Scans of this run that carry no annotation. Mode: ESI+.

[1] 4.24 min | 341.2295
271.240:100
195.247:36
271.933:12
277.333:10
309.354:6
209.232:4
241.271:2
323.382:2
137.116:1
253.301:1
281.240:1
239.272:1
183.074:1

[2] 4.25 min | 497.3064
195.099:100
165.088:25
163.073:13
271.151:11
151.073:7
239.125:7
241.141:4
207.099:3
227.125:3
283.150:2
103.039:2
191.040:2
440.206:2
253.141:2
209.115:1
225.110:1
127.073:1
177.087:1
221.150:1
357.164:1
186.056:1

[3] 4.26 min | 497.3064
465.378:100
271.235:43
488.354:27
195.130:18
479.495:17
439.324:13
239.225:13
421.381:11
433.415:9
315.294:9
281.277:8
480.341:6
437.420:6
489.119:5
466.335:5
165.120:4
440.372:4
371.445:4
423.229:3
403.400:3
269.235:3
365.399:3
309.316:3
401.349:3
191.095:2
409.474:2
441.395:2
155.143:2
324.346:2
295.300:2
471.166:2
385.411:2
407.468:2
235.253:2
195.779:2
444.501:2

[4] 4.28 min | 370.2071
353.302:100
265.250:20
177.215:18
354.109:8
133.111:7
221.211:5
89.099:5
265.928:2
309.339:2
338.340:1

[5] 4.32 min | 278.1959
215.156:100
181.132:21
216.017:4
261.222:4
233.196:3
137.140:2
187.219:2
212.971:1
179.212:1
193.059:1
262.262:1
143.124:1
192.211:1
196.905:1
115.153:1

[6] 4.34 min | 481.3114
472.958:100
369.292:33
405.366:33
387.315:24
463.425:24
157.038:14
464.520:13
423.432:11
353.399:6
181.201:4
449.425:4
418.422:4
227.272:4
421.358:4
393.238:4
422.650:4
329.344:4
309.270:3
271.320:3
295.299:3
349.328:3
407.336:3
462.788:3
451.554:2
267.276:2
137.146:2
437.439:2
371.458:2
424.448:2
291.349:2
366.285:2
472.228:2
323.303:2
299.306:2
121.123:2
351.229:1

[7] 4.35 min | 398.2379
363.387:100
353.369:71
380.407:61
381.433:58
338.391:35
329.334:33
295.353:27
362.721:23
133.142:22
301.356:20
265.315:18
366.413:16
352.383:15
177.055:15
316.103:15
210.260:13
89.111:11
99.077:10
345.349:10
311.327:10
323.043:9
310.230:9
324.133:9
235.206:9
335.387:8
272.001:8
313.315:8
293.273:8
339.418:8
266.212:7
279.295:7
309.240:7
257.288:6
371.310:6
328.289:6
340.357:6

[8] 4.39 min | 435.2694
417.458:100
426.651:64
187.234:46
293.348:41
403.477:34
361.384:31
322.988:27
390.293:20
229.258:18
372.344:17
347.242:17
359.410:16
377.404:15
418.376:14
329.322:13
416.306:12
389.434:11
427.526:11
287.317:11
213.123:11
363.293:11
170.221:10
303.219:10
343.230:10
265.211:9
241.280:9
391.357:9
255.212:9
154.023:9
294.366:8
169.202:8
123.141:8
320.741:8
313.354:7
153.089:7
197.238:7

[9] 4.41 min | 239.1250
163.180:100
221.257:23
209.193:22
179.186:3
181.133:3
139.138:3
203.166:2
207.162:2
123.102:2
210.045:1
222.243:1
111.096:1
182.154:1
169.183:1
133.093:1
175.110:1

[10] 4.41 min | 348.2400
285.245:100
330.403:38
113.101:35
185.236:30
167.210:24
251.273:17
139.131:16
331.299:11
235.207:11
157.140:10
303.378:9
227.219:9
274.294:9
267.302:8
97.087:6
211.155:6
313.270:6
169.204:4
155.183:3
225.231:3
121.130:2
227.951:2
286.202:2
245.291:2
329.055:2
215.183:2
151.127:2
189.146:2
153.078:2
195.140:2
302.710:1
339.867:1
183.226:1
171.145:1

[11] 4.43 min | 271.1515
195.099:100
163.073:95
165.088:27
271.150:13
241.140:4
197.079:2
113.060:2
139.073:2
169.086:1
183.063:1
197.114:1
151.072:1

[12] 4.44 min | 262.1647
97.065:100
217.119:63
129.090:59
131.071:46
138.092:44
179.966:33
109.101:32
154.087:32
244.202:30
142.123:29
112.024:27
178.962:26

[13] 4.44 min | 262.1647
227.110:100
245.232:88
217.262:67
111.120:35
109.136:24
127.049:19
185.230:17
188.193:14
137.063:14
186.235:12
199.248:10
139.141:9
203.823:9
113.152:9
209.264:6
246.038:6
191.236:6
202.208:6
227.776:6
131.155:5
219.253:5
123.069:4
110.056:4
73.046:4
157.176:4
189.225:4
163.166:4
226.011:4
166.184:3
129.135:3
239.855:2
168.211:2
201.162:2

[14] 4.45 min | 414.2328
397.405:100
309.276:17
221.265:17
133.134:13
265.285:6
177.176:6
353.364:3
89.085:3
309.967:2
395.389:2
326.286:1
398.695:1
325.240:1
281.274:1
381.257:1

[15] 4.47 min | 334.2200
271.178:100
316.306:48
289.176:30
317.238:27
153.141:17
111.099:17
169.154:14
299.183:13
213.218:13
115.146:12
99.069:12
97.053:11
157.083:11
171.160:11
101.099:9
137.103:9
215.251:9
141.139:9
113.093:8
204.210:8
139.089:8
253.168:7
125.137:7
274.342:6
181.142:5
143.161:5
231.208:4
302.205:4
260.221:4
237.176:4
175.226:3
131.117:3
241.113:3
129.046:3
173.203:3
151.188:3

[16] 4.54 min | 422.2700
359.276:100
341.287:95
325.328:48
404.373:47
377.324:45
155.085:18
123.145:17
195.225:14
405.272:13
111.132:12
241.150:12
113.111:12
348.379:11
301.323:9
97.089:9
99.060:8
181.193:8
157.074:8
358.334:6
183.151:6
223.250:5
267.278:5
390.279:5
127.104:5
177.216:5
141.162:5
171.183:5
307.342:5
391.039:5
207.221:4
227.171:4
243.235:4
364.436:3
387.390:3
363.766:3
376.392:3

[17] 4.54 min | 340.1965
322.268:100
295.349:65
308.346:60
323.327:42
265.329:22
325.215:20
238.222:20
304.348:19
296.191:14
252.302:14
235.142:14
305.373:13
277.267:10
123.013:10
297.348:9
187.060:9
270.231:8
243.117:8
184.092:7
186.151:7
266.251:7
289.247:7
309.343:6
195.223:5
228.132:5
276.315:5
125.110:4
209.131:4
185.168:4
286.266:4
263.309:4
177.171:4

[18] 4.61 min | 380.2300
362.439:100
335.328:52
345.242:50
317.137:47
123.147:33
363.402:31
113.057:25
299.138:20
139.025:19
243.292:18
348.420:16
155.195:15
306.382:14
169.145:12
97.133:12
153.116:10
149.142:10
334.202:9
301.334:8
137.089:7
320.390:7
213.126:6
322.396:6
111.132:6
203.095:6
125.168:6
318.087:6
300.113:5
285.258:5
336.268:5
321.289:5
129.166:5
303.261:5

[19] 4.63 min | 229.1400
193.123:100
109.101:92
140.143:78
123.116:72
197.127:57
183.136:57
211.143:49
100.077:46
155.068:43
171.121:40
137.057:40
210.870:38
197.106:34
193.829:33

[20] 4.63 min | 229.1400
211.186:100
183.159:30
169.109:15
212.192:14
197.189:7
155.205:7
171.169:6
109.146:5
184.230:3
170.025:3
194.136:3
167.163:3
185.183:3
201.224:3
145.184:2
201.852:2
148.124:2
137.122:1
161.200:1

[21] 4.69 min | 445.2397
371.343:100
195.169:69
253.223:64
313.264:48
429.241:42
311.331:38
181.118:28
239.240:16
137.130:13
427.460:12
183.164:11
237.233:11
255.233:10
385.356:9
413.321:8
297.260:7
428.460:7
123.083:7
253.963:6
196.117:5
295.313:4
387.455:4
235.229:4
140.159:4
197.216:4
267.297:4
341.266:4
355.355:4
367.358:3
372.208:3
181.931:3
209.264:3
271.305:3
327.389:3
325.298:3
353.391:2

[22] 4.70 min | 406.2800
343.294:100
325.403:88
304.338:82
309.326:67
388.370:37
225.236:20
389.363:20
167.218:19
157.155:18
123.117:17
291.323:14
361.328:12
324.749:11
137.113:10
185.161:9
251.277:8
171.115:8
111.124:8
141.105:8
227.205:7
125.094:6
169.167:6
183.188:6
303.684:5
371.237:5
139.054:5
165.195:5
153.153:5
344.190:5
243.202:5
247.234:5
215.210:4
276.303:4
293.337:4
341.850:4
109.102:4

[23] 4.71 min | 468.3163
405.402:100
450.350:50
423.417:49
387.389:48
404.674:21
451.506:19
459.893:17
353.428:14
139.077:12
436.524:11
157.133:10
215.108:10
422.266:9
371.308:9
433.529:7
295.298:7
220.276:6
198.931:6
392.430:5
140.063:5
393.269:5
435.517:4
363.422:4
325.369:4
319.295:4
383.430:4
217.272:4
408.479:4
415.390:4
409.471:4
278.286:4
406.305:4
237.091:4
331.374:4
329.317:4
273.987:3

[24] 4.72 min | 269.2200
251.215:100
212.262:97
140.167:31
172.205:28
138.128:22
233.289:17
123.141:10
237.285:9
252.083:7
165.158:7
195.125:7
181.186:6
156.163:5
213.185:5
207.228:3
111.122:2
139.074:2
125.161:2
196.139:2
157.107:2
112.915:1
197.200:1
187.231:1
137.104:1
83.110:1
149.152:1

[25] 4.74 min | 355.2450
241.237:100
285.258:80
195.136:51
277.255:13
323.282:8
337.395:5
165.150:5
309.271:4
209.051:3
195.918:3
286.023:2
295.223:2
267.267:2
308.330:2
265.297:1
297.291:1
319.361:1
338.375:1
310.376:1

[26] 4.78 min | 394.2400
377.361:100
376.436:40
209.264:16
331.341:13
123.137:10
125.085:9
349.424:9
99.090:8
141.083:7
113.052:7
362.448:5
359.301:4
278.228:3
213.177:3
378.282:3
239.179:3
320.357:3
183.164:3
234.259:3
295.332:2
191.221:2
101.090:2
279.324:2
294.723:2
115.065:2
111.148:2
107.138:2
312.725:2
261.303:2

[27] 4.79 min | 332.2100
269.279:100
315.276:47
287.313:41
297.280:15
211.198:11
229.246:9
169.137:7
185.146:4
255.116:3
181.147:3
139.106:3
300.347:2
131.143:2
171.221:2
187.157:2
123.064:2
316.202:1
270.735:1
239.286:1
183.236:1
252.183:1
253.230:1
290.301:1
159.180:1
257.191:1
230.087:1

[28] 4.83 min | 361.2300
316.243:100
298.258:88
315.243:41
287.271:39
197.132:26
280.327:26
255.239:25
329.295:25
213.141:25
297.324:25
240.277:24
155.106:22
210.941:21
269.276:19
344.334:18
325.270:18
262.243:16
139.082:11
181.117:11
279.215:10
303.171:10
172.003:10
271.181:10
313.315:10
247.216:9
301.358:9
221.179:9
195.206:8
151.195:8
267.182:8
97.131:8
327.372:8
259.197:8
342.415:8
180.195:8
299.282:7

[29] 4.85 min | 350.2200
287.272:100
332.361:91
220.248:42
333.329:32
305.179:22
276.322:20
253.289:19
269.248:18
127.026:16
99.081:15
113.068:14
123.150:12
155.204:12
115.089:11
237.237:10
125.099:10
285.101:8
187.233:8
331.656:7
181.231:7
318.338:6
247.271:6
315.285:5
141.049:5
215.220:5
250.217:5
234.182:5
167.219:5
235.187:5
229.145:5
341.066:4
293.357:4
288.191:4
292.340:4
100.124:4
161.202:4

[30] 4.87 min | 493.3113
475.484:100
435.496:59
419.366:57
417.493:38
271.302:31
430.456:30
461.472:27
399.445:27
267.322:25
285.303:22
484.570:19
433.477:19
474.735:17
476.433:15
434.695:15
383.417:14
401.418:14
269.250:14
195.251:14
211.022:13
213.235:13
448.385:13
416.812:13
445.516:12
405.429:12
301.315:12
359.053:10
197.174:10
361.354:10
459.694:9
329.312:9
365.407:9
449.481:9
411.465:8
307.358:8
139.130:8

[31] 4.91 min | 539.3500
463.493:100
445.368:71
215.123:56
522.357:40
481.470:36
181.152:23
462.822:18
521.456:18
123.139:17
427.312:17
411.397:13
506.356:11
409.416:11
157.190:9
215.809:8
507.351:5
479.468:5
137.119:4
429.479:4
273.228:3
408.750:3
476.232:3
419.475:3
530.676:3
465.334:3
295.366:3
213.220:3
139.151:3
461.280:3
480.680:2
523.167:2
446.221:2
281.330:2
284.347:2
141.121:2
369.350:2

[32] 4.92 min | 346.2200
283.206:100
301.260:65
329.313:42
328.301:34
183.122:15
265.247:14
272.308:10
225.184:10
311.311:10
286.313:8
255.175:8
165.215:7
113.050:7
209.261:6
243.165:6
249.263:6
233.250:5
241.229:5
173.117:5
223.235:5
268.923:5
314.318:5
137.179:5
214.177:4
198.173:4
111.135:4
256.248:4
181.170:4
213.057:3
191.197:3
283.967:3
167.176:3
169.214:3
228.893:3
184.918:3
282.213:3

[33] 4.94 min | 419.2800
374.370:100
401.475:81
356.356:79
345.361:69
287.207:69
387.422:67
338.326:65
213.203:57
269.317:53
255.249:45
271.304:37
389.415:36
327.353:26
275.072:26
331.378:23
313.346:23
211.248:21
195.241:20
170.163:19
253.235:18
227.229:16
181.198:15
272.297:14
301.365:13
375.306:12
357.318:11
267.298:11
316.372:10
402.433:10
197.150:9
359.342:9
361.343:8
183.224:8
311.336:8

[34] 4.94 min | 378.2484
123.080:100
97.065:75
115.075:67
303.190:66
113.060:54
99.080:39
267.109:38
127.074:35
111.045:33
269.321:32
119.086:32
260.015:31
355.692:31
345.660:31
170.176:31
123.117:30
171.167:29
353.363:27
101.088:27

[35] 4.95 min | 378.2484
333.327:100
360.328:86
315.290:65
99.105:45
123.095:35
141.171:29
97.123:26
361.261:25
115.133:22
343.275:19
167.210:19
113.088:19
214.972:19
265.237:19
183.213:17
157.192:16
155.127:15
111.134:14
185.239:14
171.173:13
127.111:13
137.145:13
301.213:11
346.410:11
332.159:10
139.151:10
281.301:9
153.196:9
273.289:9
304.330:9
318.335:8
125.137:8
223.231:8
151.159:8
121.136:8
243.221:8

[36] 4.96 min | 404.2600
341.308:100
386.372:32
359.272:29
323.267:22
387.311:19
330.316:16
307.290:12
183.183:11
197.208:11
123.090:10
169.111:10
301.280:9
340.678:9
213.161:9
156.972:9
271.225:7
195.193:7
137.076:7
211.187:7
223.169:6
329.397:6
369.383:6
113.068:6
256.240:6
155.137:5
272.315:5
241.245:5
165.131:5
153.118:5
97.135:4
209.244:4
372.329:4
358.313:4
198.130:4
177.204:4
311.370:4

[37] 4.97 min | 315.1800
163.073:100
239.125:42
177.088:15
207.099:12
209.114:10
285.166:2
187.075:1

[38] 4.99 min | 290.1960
273.280:100
274.273:26
227.262:22
245.300:22
233.226:21
171.073:21
228.192:19
255.269:19
127.101:14
246.233:14
259.250:14
172.170:12
231.252:10
217.209:10
187.206:9
128.016:9
249.275:9
186.186:8
209.240:8
123.159:8
113.109:7
203.177:7
235.172:7
219.245:6
170.064:5
193.164:5
169.196:5
128.836:5
197.227:5
256.153:4
213.176:3
195.225:3
154.026:3
167.140:3
229.204:3
232.272:2

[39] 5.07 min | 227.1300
209.236:100
169.201:39
167.153:25
185.184:14
191.168:14
181.216:12
127.097:10
195.242:4
199.184:4
151.161:4
153.191:4
140.181:3
139.102:2
97.124:2
143.181:1
181.974:1
183.120:1
141.098:1
192.162:1

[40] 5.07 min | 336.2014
318.342:100
273.333:41
97.123:15
301.220:11
141.149:10
113.149:10
291.345:8
131.115:8
115.138:8
304.224:7
272.238:6
140.184:6
244.752:6
127.059:6
201.217:5
153.155:5
83.090:4
85.091:4
145.083:3
107.142:3
300.131:3
293.299:3
165.139:3
109.121:3
123.997:3
246.020:2
285.341:2
240.740:2
250.273:2
171.890:2

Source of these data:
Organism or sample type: Homo sapiens
Mass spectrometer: LTQ Orbitrap Velos
Study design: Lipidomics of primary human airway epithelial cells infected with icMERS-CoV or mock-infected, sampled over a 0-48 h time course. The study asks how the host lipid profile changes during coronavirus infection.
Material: primary human airway epithelial cells
Time: 0 h
Treatment: icMERS-CoV infection
Method: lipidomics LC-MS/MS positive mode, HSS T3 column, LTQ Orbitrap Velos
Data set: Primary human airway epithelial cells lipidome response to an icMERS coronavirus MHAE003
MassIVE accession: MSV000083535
